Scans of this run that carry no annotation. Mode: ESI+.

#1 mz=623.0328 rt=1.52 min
331.9613:234
393.9742:786
413.9716:216
455.9909:227
475.9917:245
477.9943:519
540.0130:999
558.0186:390
623.0320:992

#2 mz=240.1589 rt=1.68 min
120.0779:25
121.0617:38
130.0612:34
133.0506:32
148.0732:999
149.0756:102
166.0830:123
222.1483:49

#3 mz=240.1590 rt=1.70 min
120.0772:24
121.0613:56
130.0618:31
133.0492:40
148.0733:999
149.0774:105
166.0843:103
222.1483:50

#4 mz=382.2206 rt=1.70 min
70.0607:77
84.0759:334
86.0926:151
102.0513:87
110.0669:359
112.0385:78
113.0683:133
115.0817:303
120.0760:72
129.0987:999
130.0829:131
141.1005:70
147.1110:147
156.0741:163
171.1131:123
172.1077:63
186.1212:204
187.1203:66
197.1260:68
198.0870:95
199.1060:61
204.1331:226
225.1329:76
252.0699:207
269.1540:69
286.1524:142
300.1688:127
374.2443:83

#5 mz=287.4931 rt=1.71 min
70.0598:669
84.0386:342
84.0761:794
86.0922:137
102.0497:169
110.0677:182
112.0871:95
113.0665:107
126.0629:408
129.0990:999
130.0829:119
130.1028:106
136.0726:296
147.1105:110
151.0837:117
152.0553:411
157.1003:174
159.0887:90
167.1181:92
183.1098:194
199.1064:114
215.1390:126
222.1250:110
230.1507:88
240.1349:333
258.1436:228
269.1257:132
279.1454:329

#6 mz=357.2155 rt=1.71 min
70.0592:60
72.0741:42
84.0397:148
84.0755:358
86.0921:83
102.0506:59
110.0686:180
115.0834:51
116.0677:64
129.0993:999
140.0809:46
147.1099:80
157.1036:43
159.0760:56
167.0794:61
183.1495:51
195.1114:69
199.1057:41
221.1194:41
222.1190:50
223.1081:60
227.1131:42
240.1334:224
244.1273:48
246.1825:72
252.1365:58
258.1477:64
286.1479:49

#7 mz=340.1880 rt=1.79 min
70.0600:428
72.0755:62
74.0542:80
83.0543:117
84.0395:234
84.0763:657
86.0926:207
95.0816:58
110.0671:999
111.0731:105
112.0834:117
113.0662:88
120.0763:115
123.1150:73
129.0988:289
130.0829:83
136.0731:199
139.0854:81
140.1043:60
149.0084:103
156.0753:68
157.1058:128
184.1106:85
226.1209:84
228.1093:106
241.1173:57
253.0913:61
273.1354:63

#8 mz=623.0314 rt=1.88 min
182.0812:166
231.0936:162
370.9507:130
393.9687:262
413.9731:208
475.9951:135
477.9859:294
540.0080:762
541.0110:198
558.0229:182
623.0335:999

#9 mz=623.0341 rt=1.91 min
203.0954:176
393.9691:252
413.9880:190
455.9867:264
475.9702:179
477.9959:402
540.0037:709
541.0043:179
558.0228:443
623.0364:999

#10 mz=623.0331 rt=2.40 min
351.9572:187
415.9748:254
477.9908:505
540.0052:857
541.0051:232
558.0146:466
623.0332:999

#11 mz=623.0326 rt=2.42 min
125.9863:171
331.9501:125
393.9740:339
475.9935:208
477.9873:606
540.0048:584
558.0100:327
623.0337:999

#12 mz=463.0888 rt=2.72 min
70.0600:70
81.0292:97
84.0421:51
84.0764:113
86.0932:72
102.0500:71
112.0470:999
113.0439:88
129.0997:53
136.0595:873
137.0631:122
152.0556:72

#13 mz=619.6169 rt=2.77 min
81.0308:110
110.0657:229
112.0466:873
136.0601:999
137.0617:272
152.0535:334
161.0595:182
192.0735:108
216.0851:462
331.9563:114
332.0847:115
455.9863:146
476.0058:162
492.0661:117
540.0056:772
602.0193:157

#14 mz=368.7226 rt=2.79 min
60.0382:41
70.0601:361
84.0762:419
110.0686:59
127.0829:68
129.0993:999
130.0836:65
130.1020:60
131.0775:96
136.0714:54
141.0987:89
147.1097:66
155.0783:41
159.0758:37
159.1098:103
169.0938:51
199.1041:95
200.1396:42
209.0919:54
209.1276:67
226.1542:431
227.1010:54
227.1598:60
244.1643:208
254.1510:81
297.1898:41
323.2050:83
337.1906:40

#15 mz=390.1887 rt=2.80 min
70.0592:365
84.0418:208
84.0749:143
86.0930:140
102.0499:388
110.0658:999
129.1004:173
132.0986:158
136.0593:374
141.0979:108
156.0755:104
162.0989:103
167.0797:282
195.0749:135
197.1274:187
199.1055:97
215.1378:388
227.1017:169
231.0963:241
241.0817:95
243.1349:132
267.1087:248
334.1849:96
350.1432:96
352.1993:95
354.6681:88
356.1438:160
378.1443:102

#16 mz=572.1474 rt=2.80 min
70.0586:40
81.0291:94
112.0448:82
129.0997:41
135.0332:52
136.0576:215
152.0537:999
153.0548:148
215.1363:104
216.0851:43
381.1461:42

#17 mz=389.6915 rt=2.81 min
70.0595:368
84.0399:233
84.0759:77
86.0918:108
102.0501:247
110.0679:999
112.0462:67
129.0989:77
132.0976:132
136.0595:204
156.0741:85
162.1011:81
195.0742:88
199.1056:194
213.0885:88
215.1374:392
216.1389:56
221.1030:99
227.1017:142
231.0967:145
233.1024:56
235.1159:78
239.1130:66
243.1330:75
267.1074:124
354.1750:66
356.1472:95
378.1389:94

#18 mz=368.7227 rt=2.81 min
70.0598:448
84.0766:216
86.0918:84
102.0521:87
110.0682:134
127.0841:822
129.0655:66
129.0991:999
130.0796:80
130.1032:77
131.0799:80
136.0721:101
141.0966:77
155.0801:366
159.1096:108
199.1111:75
207.1237:57
215.1367:65
226.1155:70
226.1564:294
238.1203:53
244.1633:204
252.1375:57
287.1654:65
297.1882:107

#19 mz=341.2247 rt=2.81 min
70.0594:96
72.0757:69
84.0372:74
84.0752:187
85.0772:54
110.0673:999
111.0677:61
129.0987:194
136.0737:78
137.0753:52
152.0800:44
166.0638:42
175.1429:54
185.1284:95
212.1451:48
213.0932:45
236.1746:42
253.1642:70
267.1626:55
274.2075:86
280.1640:131
281.1602:43
281.2028:41
297.1935:69
309.1493:61
315.2013:78

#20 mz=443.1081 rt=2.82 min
70.0613:127
74.0540:102
81.0302:93
84.0424:61
84.0762:252
86.0915:92
102.0482:201
113.0652:114
114.0680:60
120.0750:100
126.0871:94
129.0979:219
130.0860:102
135.0290:108
136.0602:531
137.0662:59
143.1170:132
147.0725:106
152.0538:999
171.1125:58
187.1062:100
204.1031:55
215.1375:58
217.0800:61
235.1215:67
240.1322:112
353.1905:65

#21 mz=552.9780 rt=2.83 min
70.0617:113
81.0280:133
84.0758:442
86.0907:55
102.0519:114
110.0683:119
112.0469:95
113.0664:132
114.0532:54
115.0818:109
126.0887:401
127.0819:65
129.1000:283
136.0586:999
141.0640:68
141.0962:68
159.0740:153
169.0587:54
169.0919:76
185.0925:61
186.1244:261
225.0904:54
243.1501:64
258.1470:55
300.1651:110
329.1844:62
428.2660:56
514.2688:66

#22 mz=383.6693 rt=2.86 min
70.0592:147
84.0389:114
84.0759:505
86.0923:424
88.0344:427
101.1042:84
102.0507:136
110.0680:135
129.0991:999
130.1025:144
136.0373:173
136.0721:505
139.0475:161
139.0813:100
143.0420:174
171.0757:105
181.0583:155
182.0431:174
185.0545:384
187.1049:128
193.0945:93
199.0689:84
240.1332:471
258.1441:226
260.2003:118
263.0685:89
268.1285:100
270.1792:88

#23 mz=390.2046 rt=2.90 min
70.0597:345
84.0413:207
84.0764:368
86.0912:402
88.0339:104
101.0675:112
102.0499:163
110.0673:999
111.0701:110
129.0618:106
129.0990:513
130.0819:198
133.0578:162
143.1134:173
147.1084:241
159.0776:141
185.0935:131
213.0860:101
227.1115:185
234.1440:188
237.1322:139
240.1374:120
263.1151:117
281.1218:141
321.1746:226
322.1831:112
338.1495:205
348.1672:251

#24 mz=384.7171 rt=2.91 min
70.0596:487
84.0382:214
84.0762:201
86.0914:85
88.0334:66
102.0501:397
110.0653:133
115.0841:60
128.0676:65
129.0986:209
130.0838:70
136.0725:62
147.1082:122
155.0783:387
173.0908:373
183.0750:81
183.1481:472
195.0720:61
211.1427:291
226.1537:87
240.1346:77
244.1662:999
245.1676:147
285.1748:71
313.1850:95
325.1894:239
341.1797:72
358.2097:215

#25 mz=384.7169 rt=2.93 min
70.0597:534
84.0401:350
84.0767:247
86.0910:93
102.0504:376
110.0670:120
120.0788:93
128.0670:69
129.0993:246
130.0847:106
136.0720:164
147.1111:259
155.0791:404
169.0959:61
173.0903:416
174.0951:69
183.0755:70
183.1483:494
211.1429:340
226.1515:100
228.1373:67
244.1655:999
296.1619:69
313.1840:103
325.1898:172
341.1828:149
358.2104:150
369.1818:69

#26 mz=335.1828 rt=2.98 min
70.0578:46
72.0747:111
74.0556:73
84.0387:57
84.0756:143
102.0516:72
110.0663:124
120.0619:226
124.0835:365
129.0982:137
136.0728:46
180.0762:80
181.1073:51
190.0960:70
208.1089:57
209.1028:143
235.1182:260
236.1232:43
237.0965:72
253.1288:112
263.1164:219
264.0984:182
281.1241:999
282.1283:99
292.1397:60
293.1423:42
294.1918:59
320.1365:186

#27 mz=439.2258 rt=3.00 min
70.0596:374
72.0754:261
84.0758:50
110.0676:999
111.0681:69
129.1004:48
143.1150:254
156.0755:60
162.1010:67
171.1120:65
199.1064:213
215.1383:406
216.1409:44
221.1051:146
227.1022:293
235.1171:62
239.1138:88
249.0974:54
267.1082:174
334.1886:68
352.1743:47
352.1972:85
354.1730:152
356.1462:190
357.1537:46
378.1412:110
396.1521:123
424.1476:90

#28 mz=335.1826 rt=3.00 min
72.0754:142
74.0549:112
84.0406:81
84.0760:123
86.0925:96
102.0496:118
110.0671:141
120.0617:202
124.0829:240
129.1006:57
136.0804:42
180.0747:149
190.0955:43
208.1108:60
209.1034:162
212.1217:38
235.1190:244
236.1130:47
237.1072:64
253.1301:173
263.1135:260
264.0979:164
281.1253:999
282.1275:126
292.1402:45
320.1365:156
321.1404:67
322.1891:48

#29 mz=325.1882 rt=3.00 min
70.0599:866
84.0762:300
86.0916:999
102.0515:88
110.0663:204
112.0834:109
113.0638:77
115.0806:83
129.0641:74
129.0996:448
136.0719:151
141.0994:183
157.1080:95
157.1327:118
174.1292:68
175.1206:119
185.1314:62
191.1181:88
199.1075:208
226.1203:100
227.1019:246
251.1122:84
251.1461:79
268.1752:220
269.1250:136
286.1887:141
303.2218:69
310.1795:77

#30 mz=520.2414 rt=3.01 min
70.0592:87
84.0401:99
84.0760:292
86.0909:65
102.0506:84
103.0509:61
110.0672:126
120.0772:999
121.0789:87
129.1003:338
130.0814:463
132.0984:69
147.1110:425
148.1163:55
152.0535:53
155.0776:60
169.0932:57
177.0302:53
197.1264:163
199.0659:60
209.0553:51
225.1230:56
231.0973:128
235.1056:61
241.0838:114
294.1813:408
295.1845:96
520.2416:352

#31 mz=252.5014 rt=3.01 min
70.0591:190
84.0391:56
84.0765:71
86.0924:322
95.0563:48
112.0840:91
113.0899:48
115.0834:132
116.0692:72
120.0766:42
129.0971:94
130.0940:100
138.0620:78
140.0789:158
158.0912:80
164.0689:84
175.1165:511
176.1247:46
185.1003:117
197.1034:72
199.1051:108
213.1258:63
214.1285:85
223.1172:272
225.1714:39
235.1172:42
241.1290:999
242.1331:110

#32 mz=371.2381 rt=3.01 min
70.0587:142
84.0398:164
84.0755:263
86.0901:97
103.0493:92
110.0664:211
120.0518:65
120.0771:449
121.0836:61
129.0987:999
130.0845:102
130.1008:61
132.1014:57
147.1054:51
157.0987:56
195.1085:73
216.1282:56
222.1138:58
223.1206:117
240.1362:73
241.1279:236
243.1732:64
244.1278:60
258.1442:119
371.2337:94

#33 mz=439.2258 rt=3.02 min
70.0601:491
72.0758:308
84.0393:76
110.0672:999
111.0718:75
143.1153:442
162.0999:107
171.1110:91
199.1065:237
203.1018:67
215.1375:561
216.1402:80
221.1031:191
227.1017:306
228.1043:78
233.1069:71
235.1198:78
244.1629:66
249.0991:75
267.1088:243
334.1904:82
352.1991:85
354.1721:178
354.6732:68
356.1438:275
378.1449:98
396.1516:191
424.1475:146

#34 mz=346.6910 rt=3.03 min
70.0597:378
72.0743:102
84.0756:160
86.0916:157
91.0520:72
107.0486:53
112.0833:112
113.0670:65
115.0820:90
116.0653:53
118.0823:78
120.0778:176
127.0893:53
129.0995:124
136.0722:358
155.0787:95
159.0705:59
185.1014:160
188.0693:56
203.1023:56
228.1328:148
244.0994:55
261.1236:168
282.1555:78
303.1456:999
304.1537:169
320.1682:223
321.1745:63

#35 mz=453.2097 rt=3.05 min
70.0603:117
84.0762:155
86.0908:77
102.0497:72
110.0669:206
112.0864:93
113.0678:83
116.0677:92
120.0770:999
121.0815:118
129.0994:242
136.0729:80
141.0636:68
159.0765:85
173.0538:81
175.1175:234
177.1006:673
178.0573:76
178.1052:78
195.0819:76
205.0963:115
244.0902:95
255.1444:273
288.0850:119
326.1852:109
343.1721:87
343.2110:139
359.1181:73

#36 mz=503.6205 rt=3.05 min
70.0590:172
84.0759:436
86.0914:462
102.0496:112
110.0670:447
129.0991:999
130.0853:147
147.1114:225
159.0865:84
187.0723:95
203.1016:111
213.0874:138
217.0820:91
221.1379:85
234.1431:261
235.1142:117
237.1362:161
240.1340:188
256.0913:93
274.1076:119
285.1536:114
296.1233:99
321.1809:191
371.1597:280
456.2442:103
465.2932:104
469.3026:97
493.2918:125

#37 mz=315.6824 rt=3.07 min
69.0653:76
70.0600:118
84.0397:117
84.0758:322
86.0915:999
95.0560:89
110.0659:143
112.0838:90
113.0683:99
115.0804:66
120.0769:122
129.0992:289
131.1167:73
136.0737:87
141.1005:107
183.1233:115
185.0970:68
201.1207:83
211.1425:92
213.0819:78
225.1715:104
229.1478:66
240.1312:82
253.1647:539
254.1669:101
270.1927:135
272.1346:112
313.2328:193

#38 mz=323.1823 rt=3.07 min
70.0597:147
72.0745:128
84.0383:405
84.0771:165
86.0919:500
97.0700:86
102.0500:316
110.0681:349
112.0844:272
115.0812:112
118.0838:186
120.0766:152
129.0612:131
129.0999:270
136.0706:142
143.1149:73
181.0920:100
185.0943:85
209.0919:121
210.0750:78
227.0994:180
240.1450:130
251.1111:149
268.1380:221
269.1250:999
270.1259:173
286.1503:534
314.1447:81

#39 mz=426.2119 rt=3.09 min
70.0599:270
84.0391:249
84.0755:130
86.0913:299
88.0350:238
101.0667:111
102.0509:291
110.0684:138
120.0770:104
129.0992:286
130.0808:187
131.1146:178
136.0726:486
139.0459:102
147.1108:393
154.0466:121
157.0560:97
181.0597:252
199.0708:176
217.0810:599
226.1543:146
237.1225:690
238.1280:105
244.1650:999
245.0764:201
245.1674:184
265.1180:99
343.2320:111

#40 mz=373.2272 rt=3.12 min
84.0760:540
85.0799:36
86.0911:450
87.0943:39
88.0345:120
101.1028:43
102.0488:34
129.0988:999
130.0851:32
130.1011:58
132.0994:47
141.0996:107
156.1001:164
183.1106:44
184.0962:46
195.1097:42
201.1218:451
202.1234:66
213.1236:36
222.1230:34
240.1336:217
241.1356:64
243.1703:58
252.1708:52
258.1452:40
260.1963:121
270.1820:33
371.2292:50

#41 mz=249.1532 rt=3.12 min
84.0393:102
84.0756:999
85.0348:73
85.0788:30
86.0914:354
88.0349:78
98.0205:34
101.1045:38
102.0495:39
110.0171:82
111.0877:42
112.0702:36
113.1035:79
129.0992:874
130.1024:82
132.0995:38
139.0840:64
141.0978:98
152.1414:28
166.0851:65
194.1257:28
195.1140:38
201.1236:90
213.1235:52
223.1063:47
240.1341:200
241.1231:60
243.1665:46

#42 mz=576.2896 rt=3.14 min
70.0595:91
84.0761:117
86.0911:131
110.0672:999
111.0694:52
129.0991:254
130.0832:153
143.1161:37
147.1094:159
171.1108:39
183.1112:46
201.1234:57
213.0860:80
216.1348:55
229.1521:42
234.1451:159
235.1185:45
274.1022:39
314.1340:76
320.1725:213
321.1772:177
348.1667:455
349.1690:93
353.1425:44
371.1567:166
456.2448:94
560.2498:68
576.2901:186

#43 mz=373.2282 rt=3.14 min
84.0422:122
84.0763:571
86.0923:279
87.0926:41
102.0498:41
110.0692:75
114.0506:48
115.0808:52
120.0778:62
129.0990:999
130.0863:50
130.1073:55
133.0543:40
136.0746:115
139.0849:55
141.0959:86
147.1115:58
148.0564:84
156.0986:132
157.1288:67
197.1253:92
201.1220:562
202.1261:65
213.1245:49
240.1334:251
242.1877:41
258.1432:65
260.1959:182

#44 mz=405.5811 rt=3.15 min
70.0593:97
72.0735:35
84.0397:134
84.0758:181
86.0912:89
102.0508:81
110.0663:130
111.0878:35
112.0845:79
120.0767:187
129.0986:999
130.0662:34
130.1023:62
136.0728:75
139.0815:45
145.0947:92
147.1116:47
166.0844:39
195.1097:36
200.1391:34
201.1224:36
222.1242:65
223.1041:73
226.1144:38
240.1312:210
241.1322:60
255.1048:36
258.1422:35

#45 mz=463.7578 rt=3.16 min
70.0597:535
84.0409:67
84.0777:72
86.0920:150
102.0517:68
110.0662:121
112.0822:106
120.0772:90
129.0607:59
129.1000:110
136.0726:95
169.1310:123
173.0911:138
174.0862:88
177.9952:69
184.0697:84
201.0849:200
202.0825:108
215.1382:999
216.1425:85
226.1188:61
226.1563:88
251.1159:79
269.1252:113
340.1628:174
357.1863:166
366.1811:68
396.2267:58

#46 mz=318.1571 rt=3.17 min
70.0597:138
84.0386:142
84.0751:491
86.0917:240
88.0336:129
101.1024:72
102.0503:168
102.0863:236
103.0536:61
104.0513:73
110.0664:148
112.0826:138
116.0678:97
120.0766:350
129.1000:999
130.0829:60
136.0375:63
143.1148:94
171.0748:117
181.0606:102
186.0881:69
195.1103:111
201.1096:85
226.1500:78
229.1487:59
240.1319:133
244.1690:69
260.1923:79

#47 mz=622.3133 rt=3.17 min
70.0590:265
86.0923:98
101.0668:100
110.0656:160
116.0673:179
129.0994:276
136.0609:130
140.0725:123
141.0989:88
159.0748:172
173.0871:100
187.1071:235
188.1117:116
201.1230:135
203.1017:999
204.0887:92
215.1004:121
215.1362:104
216.0966:123
226.1233:123
231.0950:335
240.1336:119
258.1136:88
413.9758:97
447.2159:89
540.0046:308
558.0228:122
601.2903:102

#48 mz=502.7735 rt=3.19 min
70.0597:306
72.0757:201
74.0554:329
84.0396:756
86.0922:574
101.0663:623
102.0503:190
118.0816:402
127.0853:184
129.0656:211
129.0996:266
145.0966:244
157.1311:504
167.0791:232
173.0903:248
185.1255:195
187.1057:527
189.1209:330
227.1117:416
241.1278:189
280.1643:653
299.1677:198
328.1591:318
345.1874:768
446.2372:679
458.2697:345
474.2321:999
475.2343:226

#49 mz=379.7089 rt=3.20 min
70.0588:64
72.0742:125
84.0755:184
86.0898:62
101.1051:37
102.0517:30
110.0642:94
114.0881:114
119.0461:31
120.0773:126
129.0998:259
130.0835:209
132.1004:52
136.0729:999
137.0805:49
139.0758:31
147.1119:145
159.1103:500
187.1037:37
215.1368:77
229.1515:28
235.1423:307
236.1437:39
263.1396:66
266.0744:51
310.1764:275
311.1762:32
363.1718:30

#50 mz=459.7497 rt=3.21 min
70.0600:234
74.0554:174
84.0395:141
86.0928:300
102.0511:231
110.0681:159
113.0654:250
115.0822:218
120.0779:149
129.0986:214
130.0835:999
132.0968:187
136.0733:117
141.0631:149
145.0970:211
157.0962:206
173.0903:201
175.1058:543
185.0893:280
201.0858:256
203.1027:185
226.1183:134
241.1297:123
251.1144:131
269.1265:246
340.1619:143
380.1562:152
458.2366:226

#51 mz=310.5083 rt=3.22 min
70.0587:206
84.0385:63
84.0754:238
86.0913:99
103.0501:88
110.0662:169
120.0764:999
121.0815:52
126.0569:57
129.0986:353
130.0642:67
130.0841:93
132.0783:71
139.0823:59
147.1108:116
177.0936:68
189.0833:90
225.1734:64
226.1283:61
226.1548:136

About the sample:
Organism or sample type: Homo sapiens
Mass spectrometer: maXis
Study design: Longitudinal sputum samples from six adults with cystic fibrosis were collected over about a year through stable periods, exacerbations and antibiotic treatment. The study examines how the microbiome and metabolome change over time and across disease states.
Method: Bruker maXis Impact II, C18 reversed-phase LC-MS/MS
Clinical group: cystic fibrosis
Extract: ethyl acetate and methanol
Material: sputum
Data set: Longitudinal CF Sputum Samples
